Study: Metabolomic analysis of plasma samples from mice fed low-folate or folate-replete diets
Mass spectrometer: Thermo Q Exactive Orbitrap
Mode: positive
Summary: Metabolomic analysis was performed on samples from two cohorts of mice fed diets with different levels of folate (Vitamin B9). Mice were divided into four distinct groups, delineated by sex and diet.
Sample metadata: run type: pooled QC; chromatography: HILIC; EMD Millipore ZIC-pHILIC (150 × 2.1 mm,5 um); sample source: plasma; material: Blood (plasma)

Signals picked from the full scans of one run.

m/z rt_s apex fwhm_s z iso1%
160.076 241 1.5e5 15 - -
87.510 241 1.3e5 8 - -
188.165 241 1.2e5 31 - -
95.085 241 1.1e5 70 - -
838.628 241 1.0e5 21 - -
229.199 241 9.1e4 37 - -
257.981 242 4.8e5 15 - -
111.080 242 4.3e5 28 - -
212.105 242 2.7e5 22 - -
902.814 242 1.9e5 89 - -
188.071 242 1.8e5 16 - -
212.081 242 1.5e5 8 - -
212.174 242 1.2e5 12 - -
850.781 242 1.1e5 63 - -
401.247 242 1.0e5 47 - -
288.144 242 9.6e4 11 - -
878.808 242 8.6e4 27 - -
846.751 242 8.1e4 22 - -
876.798 243 3.4e5 137 - -
118.065 243 3.2e5 30 - -
900.799 243 1.9e5 80 - -
147.044 243 1.8e5 16 - -
896.768 243 1.4e5 82 - -
189.087 243 1.3e5 18 - -
162.022 243 9.3e4 18 - -
121.065 245 1.7e5 27 - -
250.988 245 1.5e5 107 - -
135.107 245 1.4e5 26 - -
273.955 245 1.3e5 15 - -
254.102 245 1.2e5 24 - -
218.082 245 1.1e5 24 - -
175.087 245 1.0e5 13 - -
849.770 245 9.7e4 73 - -
469.068 245 9.0e4 16 - -
224.092 246 6.8e5 22 - -
110.096 246 4.6e5 25 - -
365.207 246 4.5e5 198 - -
138.091 246 4.2e5 28 - -
313.176 246 3.5e5 187 1 18
262.201 246 2.2e5 22 - -
84.508 246 1.6e5 13 - -
229.191 246 1.4e5 34 - -
133.052 246 1.3e5 13 - -
318.938 246 1.3e5 16 - -
165.055 246 1.0e5 22 - -
151.087 246 1.0e5 71 - -
208.097 246 8.6e4 14 - -
276.196 247 4.5e5 189 - -
874.783 247 3.5e5 157 1 64
297.144 247 2.4e5 43 - -
198.132 247 1.6e5 24 - -
243.134 247 1.6e5 43 - -
901.803 247 1.4e5 42 - -
83.085 247 1.4e5 30 - -
268.104 247 1.3e5 25 - -
225.123 247 1.2e5 62 - -
690.616 247 1.0e5 51 - -
210.113 247 9.4e4 12 - -
197.098 247 9.4e4 8 - -
92.045 247 8.5e4 14 - -
257.113 248 3.8e5 19 - -
261.144 248 2.3e5 27 - -
202.086 248 2.1e5 22 - -
157.086 248 1.8e5 8 - -
212.177 248 1.6e5 13 - -
391.960 248 1.1e5 102 - -
86.951 248 1.0e5 6 - -
91.971 248 8.8e4 13 - -
172.043 248 8.1e4 19 - -
136.076 249 6.9e5 21 - -
182.081 249 3.5e5 21 - -
178.086 249 3.1e5 19 - -
135.096 249 1.5e5 40 - -
225.095 249 9.2e4 14 - -
164.128 249 8.5e4 11 - -
115.112 250 9.4e5 15 - -
196.094 250 7.3e5 30 - -
130.050 250 7.0e5 5 - -
74.060 250 2.0e5 33 - -
899.787 250 1.1e5 85 - -
290.134 250 1.0e5 27 - -
219.113 250 1.0e5 19 - -
226.107 250 9.9e4 43 - -
135.108 253 1.5e5 14 - -
157.086 253 1.4e5 5 - -
836.411 253 1.0e5 32 - -
169.097 253 8.4e4 38 - -
91.075 253 8.3e4 53 - -
98.071 254 3.3e5 5 - -
156.077 254 1.2e5 10 - -
109.076 254 8.8e4 21 - -
98.984 254 8.4e4 22 - -
172.097 255 6.5e5 28 1 11
212.106 255 3.2e5 14 - -
258.108 255 2.2e5 19 - -
212.081 255 1.8e5 20 - -
246.074 255 1.1e5 15 - -
154.050 255 8.3e4 17 - -
92.045 255 8.2e4 7 - -
431.097 256 2.0e5 26 - -
